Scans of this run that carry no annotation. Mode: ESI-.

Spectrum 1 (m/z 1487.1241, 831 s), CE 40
153.056 118
281.220 52
281.249 589
282.253 198
436.285 65
444.993 86
506.002 66
653.018 52
700.527 999
701.530 903
702.541 96
726.547 62
727.547 184
728.556 108
739.540 48
768.518 96
768.549 69
786.537 58

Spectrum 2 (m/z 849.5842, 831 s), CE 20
281.247 137
297.138 45
298.991 39
307.122 45
336.999 40
392.779 21
405.236 29
405.278 116
542.965 42
564.316 40
585.350 57
586.333 46
611.008 34
655.515 87
733.157 21
789.605 69
831.770 29
849.583 999

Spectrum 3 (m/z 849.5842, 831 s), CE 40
222.985 51
241.011 557
281.251 402
283.271 147
284.266 84
309.274 188
377.244 59
377.305 142
404.009 109
405.276 738
406.276 161
549.997 93
567.332 76
606.046 61
664.034 57
815.790 75
829.012 136
849.578 999

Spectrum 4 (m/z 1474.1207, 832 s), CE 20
244.999 66
281.250 58
305.927 45
639.960 70
687.331 28
700.529 820
701.101 29
701.537 68
726.545 71
730.529 149
753.553 27
755.563 72
771.549 42
772.539 34
921.650 37
1467.446 25
1470.642 113
1474.123 999

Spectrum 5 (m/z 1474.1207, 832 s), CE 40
113.998 51
281.249 412
700.529 999
701.525 60
703.551 31
726.541 31
730.541 45
751.533 32
754.040 34

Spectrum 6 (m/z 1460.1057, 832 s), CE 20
196.036 67
281.253 34
412.947 56
521.217 40
700.526 661
701.532 113
702.524 44
703.527 90
727.541 186
731.544 106
731.601 50
732.362 36
742.539 46
743.708 46
757.562 72
896.093 40
1443.082 37
1460.106 999

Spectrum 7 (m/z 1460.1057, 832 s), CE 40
131.037 71
267.230 46
279.229 48
281.247 288
282.251 36
436.280 48
700.528 999
701.524 125
702.526 64
716.529 31
727.550 76
728.557 97
730.537 106
742.529 54
1359.167 36
1367.568 40
1460.103 33

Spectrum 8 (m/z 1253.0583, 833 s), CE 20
281.249 152
282.257 67
355.102 42
700.528 725
701.535 999
702.535 76
1049.039 60

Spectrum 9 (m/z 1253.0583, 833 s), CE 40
253.218 170
281.249 779
282.249 358
418.263 111
436.282 167
437.286 34
537.011 51
636.916 52
700.530 758
701.532 999
702.542 157
703.254 39
753.561 56
799.611 60
999.045 78

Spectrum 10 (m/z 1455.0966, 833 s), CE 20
221.042 31
281.248 48
410.462 87
424.382 38
700.528 512
701.533 584
702.518 66
726.364 36
726.546 999
727.541 542
750.548 35
751.539 67
752.559 759
753.565 851
754.568 176
914.854 39
1438.120 48
1455.089 331

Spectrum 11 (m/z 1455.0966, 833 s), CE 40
146.088 201
253.216 161
281.249 531
282.246 195
305.236 121
307.263 213
362.983 95
463.296 93
700.525 415
701.529 428
702.536 168
719.507 122
726.544 496
727.546 999
728.553 105
752.561 531
753.562 497
774.589 146

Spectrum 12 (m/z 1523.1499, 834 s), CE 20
281.247 153
336.670 124
475.289 92
700.522 280
701.529 164
702.545 73
726.546 313
727.547 369
752.566 84
753.558 257
764.554 73
778.581 80
789.580 89
795.445 96
795.572 214
804.570 166
805.569 94
1523.158 999

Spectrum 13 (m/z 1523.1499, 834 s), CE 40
248.975 84
281.249 309
303.227 134
329.250 81
332.271 138
345.899 87
700.527 494
701.529 492
702.539 350
703.544 88
726.544 999
727.548 555
728.560 118
752.560 89
753.564 116
769.556 186
779.575 172
795.577 115

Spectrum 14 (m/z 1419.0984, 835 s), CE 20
253.216 135
411.949 43
700.527 845
701.385 40
701.534 686
701.836 40
702.260 51
702.537 88
715.552 32
716.520 32
829.181 27
866.624 57
915.688 123
1070.624 52
1197.078 87
1350.455 133
1367.139 43
1419.098 999

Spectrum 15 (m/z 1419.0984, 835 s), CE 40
113.060 115
275.999 46
281.248 348
282.252 76
436.293 33
700.527 736
701.531 999
702.136 69
702.537 235
717.521 51
727.547 40
728.567 37
752.550 41
807.043 31
807.579 42
1113.066 40

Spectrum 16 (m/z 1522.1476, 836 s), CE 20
482.586 88
700.527 207
701.539 67
726.544 675
727.554 73
745.555 105
750.421 104
752.555 445
762.566 160
768.554 219
778.569 100
794.568 372
803.562 93
804.572 70
1128.105 100
1444.126 56
1504.152 93
1522.150 999

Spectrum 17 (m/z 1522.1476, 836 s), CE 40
281.249 490
307.263 74
700.530 434
702.544 404
717.588 117
726.542 999
727.547 72
738.543 174
744.548 176
744.571 122
744.788 70
752.559 255
762.589 75
768.558 199
777.565 84
778.575 93
794.573 253
795.565 151

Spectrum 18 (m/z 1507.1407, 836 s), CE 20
180.873 101
269.478 150
324.985 232
700.508 94
701.519 103
702.547 233
703.549 109
730.572 96
762.567 572
763.578 394
764.558 92
778.569 127
788.539 999
788.569 734
789.570 825
790.543 83
1447.130 145
1507.135 734

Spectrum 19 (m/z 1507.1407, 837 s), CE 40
281.249 767
297.024 199
303.231 160
700.521 251
701.517 263
702.534 999
703.552 637
704.548 173
728.562 719
729.565 995
730.547 169
762.565 264
763.567 296
788.542 774
788.580 580
789.571 758
810.338 286
999.176 232

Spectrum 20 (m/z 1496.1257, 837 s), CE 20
281.254 107
305.243 63
463.357 136
645.009 66
700.528 435
703.532 67
726.544 862
727.544 281
728.549 77
750.542 104
752.562 93
768.552 999
769.565 67
778.614 102
794.567 276
943.636 114
978.358 91
1496.138 914

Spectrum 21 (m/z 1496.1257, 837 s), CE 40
281.249 339
303.229 198
305.242 94
307.267 101
309.282 123
347.044 97
462.302 86
488.321 95
700.525 587
726.544 999
727.554 140
749.015 104
752.562 352
768.552 673
793.602 85
794.574 168
1147.997 93
1324.111 137

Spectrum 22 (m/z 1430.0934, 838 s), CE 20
281.245 93
437.173 57
537.618 34
700.529 335
700.721 34
700.907 31
701.532 71
702.541 567
726.540 999
727.531 131
728.565 355

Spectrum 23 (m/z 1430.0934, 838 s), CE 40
281.249 501
281.335 52
282.247 276
337.125 240
492.818 63
700.530 730
700.685 55
701.542 96
702.544 608
702.643 122
703.543 181
726.546 999
726.998 105
727.068 51
727.544 233
728.558 760
916.820 141
1032.427 68

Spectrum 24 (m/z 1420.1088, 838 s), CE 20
281.241 90
420.282 48
700.527 556
701.283 30
701.514 43
702.538 630
703.552 83
742.527 63
752.551 31
814.594 67
953.639 37
989.223 28
1075.825 32
1171.615 80
1181.600 70
1400.102 59
1411.666 41
1420.104 999

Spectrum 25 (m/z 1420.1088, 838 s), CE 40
239.956 38
255.235 69
281.248 149
429.002 39
464.321 59
700.466 78
700.524 439
701.530 101
702.542 999
703.546 164
732.892 32
781.582 35
892.102 56
1038.711 31
1237.054 31

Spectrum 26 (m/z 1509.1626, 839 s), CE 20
702.546 201
704.556 354
705.562 107
728.560 124
730.586 116
731.572 163
753.400 128
762.568 418
763.560 309
764.581 685
765.587 571
788.566 458
789.564 322
790.595 999
791.600 552
1413.924 152
1449.071 212
1509.166 838

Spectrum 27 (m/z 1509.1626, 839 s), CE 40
281.245 190
331.262 150
701.508 225
702.545 383
703.545 415
704.561 732
705.567 272
728.560 549
729.563 492
730.577 999
731.578 295
764.581 234
788.546 439
788.578 348
789.544 275
789.577 223
790.594 304
791.595 164

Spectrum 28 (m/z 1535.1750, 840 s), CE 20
377.235 74
728.563 158
730.581 144
731.571 99
788.544 560
788.576 381
789.081 85
789.548 372
789.577 278
790.598 999
791.599 446
856.597 122
857.605 71
885.791 61
1467.883 79
1475.159 109
1476.171 144
1535.166 519

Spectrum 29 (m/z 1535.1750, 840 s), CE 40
255.229 201
257.171 100
333.274 65
437.259 91
567.015 57
701.509 109
705.560 110
728.562 311
729.559 137
730.574 999
731.528 86
731.576 372
756.589 59
785.061 67
788.544 394
789.550 619
790.598 227
1118.110 76

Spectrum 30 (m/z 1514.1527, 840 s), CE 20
200.575 48
256.235 72
284.260 56
702.538 70
731.571 95
764.577 42
766.596 54
768.551 640
769.518 54
769.559 143
790.598 39
794.561 72
814.584 51
818.608 52
1382.152 37
1465.892 58
1477.706 47
1514.151 999

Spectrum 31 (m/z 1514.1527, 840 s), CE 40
256.235 32
281.249 73
283.264 103
305.249 169
702.540 304
728.556 61
730.581 91
731.579 47
745.851 31
768.553 999
769.558 136
770.547 37
794.536 31
794.610 36
1152.053 33
1466.887 62

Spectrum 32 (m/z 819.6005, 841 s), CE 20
267.232 39
268.997 58
281.248 84
283.249 88
284.255 105
476.348 32
491.507 60
556.964 32
640.011 47
715.693 33
735.104 48
757.582 36
758.591 109
759.573 999
759.806 52
760.151 41
760.285 30
760.580 53

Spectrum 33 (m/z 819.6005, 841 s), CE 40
224.070 234
253.213 160
267.228 134
268.236 216
269.248 270
270.249 487
281.246 999
282.252 364
283.247 196
295.264 210
356.971 198
404.265 210
405.280 168
435.022 307
451.008 153
546.997 109
619.622 103
759.594 106

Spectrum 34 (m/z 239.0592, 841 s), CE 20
101.886 80
109.082 180
122.104 190
123.904 50
177.215 125
219.992 999
224.154 51

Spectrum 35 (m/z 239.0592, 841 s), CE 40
105.910 992
115.081 853
117.111 827
142.940 999

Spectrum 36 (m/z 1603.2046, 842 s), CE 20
158.234 128
283.272 225
730.572 211
790.597 367
791.596 639
796.576 130
797.596 97
830.583 99
856.606 434
857.611 999
858.510 195
858.617 149
882.619 176
883.620 285
884.594 170
1543.159 173
1544.179 92
1603.212 912

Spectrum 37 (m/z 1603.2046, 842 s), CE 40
112.984 151
509.340 118
730.574 554
731.582 337
789.532 117
790.598 430
791.596 401
796.519 125
796.582 999
797.587 484
822.596 175
823.610 166
855.599 137
856.612 498
857.618 245
860.580 164
977.022 163
1467.136 118

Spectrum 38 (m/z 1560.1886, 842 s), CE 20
701.534 116
730.584 163
754.567 175
754.809 141
756.605 131
780.590 265
788.548 999
788.930 144
789.554 171
790.548 106
790.598 826
791.598 234
814.580 811
816.613 205
840.604 439
1500.182 311
1501.190 209
1560.171 896

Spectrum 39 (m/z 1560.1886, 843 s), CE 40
168.043 234
281.248 362
305.255 188
701.516 275
728.552 338
730.578 651
754.574 999
755.587 192
780.581 225
781.589 195
788.547 788
790.581 334
814.566 545
815.562 216
815.591 217
816.605 171
840.612 191
1251.493 215

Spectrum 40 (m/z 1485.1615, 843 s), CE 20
255.229 237
281.241 133
386.024 96
704.562 221
705.563 247
706.552 53
738.529 59
752.559 115
763.571 76
764.580 799
765.583 999
766.598 62
768.551 79
780.588 74
957.113 60
1256.073 74
1468.128 57
1485.163 381

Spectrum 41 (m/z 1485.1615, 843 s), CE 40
255.233 343
256.233 82
307.268 96
319.261 67
453.013 112
704.557 739
705.565 999
728.567 106
730.567 93
738.539 129
761.254 88
764.581 272
765.583 351
766.592 124
768.542 69
1440.890 91
1464.882 105
1480.945 64

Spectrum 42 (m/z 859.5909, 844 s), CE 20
112.985 999
283.264 190
306.249 33
368.065 69
489.338 75
726.523 31
731.584 138
744.551 49
798.598 41
799.592 202
841.059 75
859.601 208

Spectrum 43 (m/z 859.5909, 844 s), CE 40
112.984 530
281.249 999
283.263 736
285.268 742
293.018 168
305.250 660
306.250 816
307.252 896
333.283 59
335.043 115
361.987 287
365.048 132
454.019 115
478.258 268
492.016 202
574.981 162
773.755 105
799.666 160

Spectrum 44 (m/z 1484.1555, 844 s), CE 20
143.894 128
282.255 76
551.374 35
704.560 312
705.566 113
726.541 53
752.559 38
756.557 69
764.582 999
765.294 41
765.580 178
768.549 118
1132.931 39
1424.127 106
1440.892 39
1464.854 35
1466.910 45
1484.161 390

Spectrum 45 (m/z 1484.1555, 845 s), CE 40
255.233 130
450.295 34
570.841 31
703.550 51
704.561 999
705.566 121
728.550 43
738.534 32
756.552 66
764.578 168
767.598 36

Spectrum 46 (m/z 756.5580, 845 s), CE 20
175.110 331
281.244 250
283.264 453
293.248 688
297.129 186
307.265 137
309.279 316
377.207 177
438.283 250
469.032 144
475.294 104
513.009 120
590.980 228
652.998 191
704.555 105
705.561 290
736.029 111
756.563 999

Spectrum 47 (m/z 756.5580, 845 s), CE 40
255.234 208
280.979 88
281.243 120
283.264 251
293.248 999
294.246 108
295.264 128
307.266 182
308.264 197
309.278 348
333.277 122
334.278 168
335.287 104
337.311 123
465.315 92
466.329 124
467.330 156
498.981 206

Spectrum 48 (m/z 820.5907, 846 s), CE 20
269.002 146
274.981 241
282.249 206
303.230 670
335.299 154
337.301 224
427.114 270
508.343 127
516.342 219
635.002 186
636.004 374
639.102 364
733.681 123
752.554 306
757.556 101
760.596 431
760.728 104
820.587 999

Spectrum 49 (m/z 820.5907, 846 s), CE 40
122.001 265
196.036 164
255.238 247
268.234 269
282.252 320
283.264 823
303.232 999
307.262 418
313.290 285
329.243 242
333.277 181
337.311 926
357.282 951
438.301 303
480.990 266
485.995 163
506.012 303
641.939 166

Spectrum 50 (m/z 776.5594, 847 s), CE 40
140.008 151
155.002 463
168.039 500
196.037 442
253.213 999
255.232 745
269.243 367
301.219 274
329.250 900
340.972 338
394.000 225
439.005 286
441.010 334
446.069 179
462.294 240
464.302 229
575.529 187
716.569 448

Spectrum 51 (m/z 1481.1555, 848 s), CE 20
281.248 93
320.018 65
632.789 77
702.546 78
704.555 224
705.583 43
726.546 65
727.554 37
748.016 56
752.560 146
753.566 165
762.578 43
764.582 999
765.582 80
778.574 129
1418.878 87
1463.175 45
1464.891 40

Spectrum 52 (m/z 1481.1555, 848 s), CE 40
256.230 86
306.082 48
333.277 87
360.994 55
579.492 106
590.026 42
667.506 65
685.521 66
704.560 999
705.554 59
726.540 55
727.547 46
728.550 70
732.661 60
752.563 210
753.552 140
764.580 263
778.576 65

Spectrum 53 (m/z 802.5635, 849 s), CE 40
152.995 70
196.037 110
255.235 127
279.229 113
281.248 275
282.245 80
283.266 999
293.249 490
309.277 113
327.230 149
417.240 134
419.252 341
433.273 140
437.265 93
448.320 156
451.290 144
484.994 72
594.567 89

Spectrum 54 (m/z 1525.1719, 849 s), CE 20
463.289 46
730.557 56
736.102 130
744.550 256
745.365 70
745.551 95
752.561 236
753.559 363
754.573 54
756.534 56
778.577 408
779.576 197
780.585 86
782.572 112
804.571 51
1065.963 64
1338.977 50
1525.173 999

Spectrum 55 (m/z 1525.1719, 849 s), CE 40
281.249 201
333.282 312
345.007 72
704.557 85
705.567 116
730.566 109
744.552 268
745.559 173
752.559 365
753.561 996
754.553 64
756.599 93
777.566 63
778.576 867
779.577 999
780.581 115
805.566 103
1385.025 98

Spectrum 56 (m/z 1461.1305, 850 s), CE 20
260.842 31
715.554 35
744.555 999
745.558 105
800.038 34
1317.165 30
1461.117 30

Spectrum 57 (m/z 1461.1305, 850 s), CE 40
281.246 183
282.252 42
283.262 102
714.548 35
715.543 72
744.553 999
745.560 181
752.541 32
1099.759 31

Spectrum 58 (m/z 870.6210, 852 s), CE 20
260.280 41
283.262 96
319.270 94
320.267 84
327.011 59
334.281 78
433.927 53
610.051 51
667.005 34
682.981 33
765.059 92
808.613 52
810.599 999
811.609 65
811.992 44
870.616 110

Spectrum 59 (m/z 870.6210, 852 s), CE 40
111.081 201
123.007 53
279.235 106
283.262 361
293.245 263
298.081 38
305.239 79
319.262 999
320.266 118
320.313 96
333.270 204
334.289 115
347.296 184
419.251 202
501.227 35
517.021 112
517.975 44

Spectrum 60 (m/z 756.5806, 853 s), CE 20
100.047 165
215.102 147
257.778 240
293.251 547
305.248 274
307.260 287
308.267 415
309.270 319
310.269 325
334.282 659
336.285 212
437.287 192
458.983 252
464.300 187
466.325 143
552.985 201
736.020 224
756.581 999

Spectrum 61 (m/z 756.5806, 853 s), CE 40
130.988 243
253.016 300
260.943 276
261.002 354
293.248 999
306.976 271
307.262 561
308.266 410
309.263 236
333.266 240
334.290 188
334.338 186
370.976 286
384.002 293
456.001 325
464.983 214
510.991 444
556.351 262

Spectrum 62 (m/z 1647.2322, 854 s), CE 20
112.988 51
561.502 32
772.575 104
773.592 75
774.568 44
798.604 328
799.603 125
832.606 386
833.613 369
834.611 62
858.625 542
859.621 509
860.625 86
902.638 54
911.091 52
1587.205 55
1588.237 32
1647.229 999

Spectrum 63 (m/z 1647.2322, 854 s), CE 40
112.987 77
281.250 296
283.265 292
309.280 145
310.281 131
559.526 74
772.585 999
773.590 589
798.553 165
798.601 524
799.603 720
800.611 71
832.603 266
833.612 656
858.618 307
859.624 291
917.611 89
1647.216 97

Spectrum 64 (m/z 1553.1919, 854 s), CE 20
255.225 182
705.557 213
744.557 394
745.547 152
764.579 639
765.584 351
773.594 148
806.602 151
807.589 148
818.603 134
832.568 135
832.615 540
833.481 144
833.614 649
836.627 160
1490.095 159
1493.161 143
1553.195 999

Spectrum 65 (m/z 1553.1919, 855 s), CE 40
281.245 147
633.501 117
704.559 999
705.560 396
706.516 79
731.573 120
744.553 283
746.571 238
747.563 155
764.581 250
772.584 396
773.592 432
773.834 98
774.595 97
781.588 112
832.611 298
833.612 188
1465.890 82

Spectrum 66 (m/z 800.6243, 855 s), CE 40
101.026 999
113.022 484
167.015 372
263.239 173
274.991 316
281.248 633
293.282 177
295.261 164
311.294 518
336.293 459
336.325 467
352.315 197
412.999 156
533.976 494
545.553 243
592.567 815
596.982 332
783.089 210

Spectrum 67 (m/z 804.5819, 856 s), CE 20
253.217 86
255.235 537
256.231 157
281.249 187
282.255 53
284.270 45
295.267 86
331.267 84
359.295 106
480.307 49
600.071 47
620.972 73
703.514 62
744.557 999
744.605 642
745.404 56
745.560 141
785.044 50

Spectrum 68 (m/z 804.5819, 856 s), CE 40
105.072 237
124.998 218
168.044 561
169.042 137
253.217 538
255.233 527
281.248 999
282.256 113
283.264 277
284.980 103
287.277 117
295.261 165
312.306 102
331.264 132
358.288 136
475.985 101
512.996 128
744.612 400

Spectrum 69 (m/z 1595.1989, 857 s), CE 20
488.300 71
670.899 45
747.574 106
772.593 87
773.506 91
773.583 130
796.589 61
806.587 332
806.770 52
807.593 361
808.583 48
832.612 235
833.609 365
834.586 47
835.621 54
1532.168 57
1535.152 54
1595.202 999

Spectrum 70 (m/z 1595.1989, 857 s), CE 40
255.229 118
281.249 213
283.264 184
333.278 241
624.922 179
659.059 123
744.602 104
746.566 679
747.574 553
772.584 999
773.589 735
778.561 120
806.582 187
806.639 98
807.600 302
832.602 582
833.613 225
834.618 105

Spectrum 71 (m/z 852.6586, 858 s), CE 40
104.007 311
152.995 169
189.012 944
257.755 117
364.704 118
366.352 459
375.232 372
428.014 698
497.041 716
538.236 194
579.489 966
598.796 183
608.286 260
669.000 999
673.718 282
679.587 178
779.773 155
793.610 347

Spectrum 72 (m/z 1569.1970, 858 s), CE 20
177.183 41
209.163 78
721.073 99
747.581 52
752.554 126
754.575 41
772.582 64
779.575 218
780.591 154
781.601 235
788.543 65
789.543 86
822.574 80
840.577 40
1070.497 44
1449.032 50
1551.128 50
1569.195 999

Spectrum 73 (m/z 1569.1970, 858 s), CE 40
253.991 114
331.262 161
332.266 113
333.273 171
334.274 198
744.557 75
753.554 107
754.566 257
755.582 155
773.525 75
778.581 74
779.572 130
780.591 600
781.587 999
782.581 176
814.555 91
1430.386 159
1569.208 111

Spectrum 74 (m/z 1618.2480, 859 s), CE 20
475.000 82
769.634 285
770.569 98
770.624 397
773.555 89
803.624 245
804.639 133
829.642 370
830.519 155
830.595 163
830.642 833
831.638 91
832.602 532
833.605 517
884.630 82
1225.233 94
1558.244 75
1618.253 999

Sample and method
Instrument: Agilent 6560 Ion Mobility
Run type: pooled QC
Method: negative mode, DDA, reversed phase lipidomics
Run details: chromatography: Reversed phase; Thermo Hypersil GOLD aQ (100 x 2.1mm,1.9um); material: Kidney
Data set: Hypertonic stress promotes intracellular lipid accumulation via glutamine anaplerosis
